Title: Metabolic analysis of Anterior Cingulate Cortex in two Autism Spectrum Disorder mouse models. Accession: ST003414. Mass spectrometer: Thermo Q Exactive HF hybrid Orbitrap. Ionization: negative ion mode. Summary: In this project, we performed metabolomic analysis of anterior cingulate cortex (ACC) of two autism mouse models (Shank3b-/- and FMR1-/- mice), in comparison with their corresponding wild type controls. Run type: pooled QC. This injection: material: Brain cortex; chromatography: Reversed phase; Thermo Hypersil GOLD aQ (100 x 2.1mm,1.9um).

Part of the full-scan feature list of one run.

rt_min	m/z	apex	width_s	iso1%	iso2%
14.77	299.5594	5.2e5	3	-	-
14.77	165.0359	3.5e5	4	-	-
14.77	422.2774	5.9e5	5	-	-
14.77	209.0431	3.8e5	7	-	-
14.78	365.2514	5.2e5	6	-	-
14.78	509.2892	4.3e5	3	-	-
14.78	424.2775	2.4e5	2	-	-
14.78	189.0789	1.7e5	3	-	-
14.79	121.3217	1.8e5	3	-	-
14.80	277.6035	4.2e5	3	-	-
14.80	456.1943	3.5e5	2	-	-
14.80	494.3259	1.7e5	3	-	-
14.80	384.2616	1.2e6	4	-	-
14.80	361.2366	8.7e5	4	26	-
14.80	341.2507	7.9e5	4	28	-
14.80	399.2740	2.9e5	3	-	-
14.80	340.2550	2.0e5	3	-	-
14.80	224.0698	1.9e5	3	-	-
14.80	105.0175	1.8e5	2	-	-
14.80	319.2281	1.5e5	7	-	-
14.80	129.0925	1.3e5	12	-	-
14.81	115.8993	2.6e5	7	-	-
14.81	272.2323	1.6e5	10	-	-
14.81	135.0456	9.6e4	10	-	-
14.82	358.2967	9.0e5	4	26	-
14.82	368.2811	3.6e5	4	-	-
14.82	291.2342	2.2e5	3	-	-
14.82	250.1451	2.1e5	7	-	-
14.82	277.2184	1.8e5	4	-	-
14.82	491.2400	1.5e5	4	-	-
14.82	484.3652	1.4e5	5	-	-
14.82	463.2525	9.8e4	7	-	-
14.82	220.1793	8.8e4	9	-	-
14.84	343.1410	7.6e5	4	24	-
14.84	444.2443	3.4e5	4	-	-
14.84	163.0402	3.3e5	10	-	-
14.84	298.2760	3.2e5	4	-	-
14.84	162.0440	2.5e5	9	-	-
14.84	387.1479	2.3e5	4	-	-
14.84	488.2512	2.3e5	4	-	-
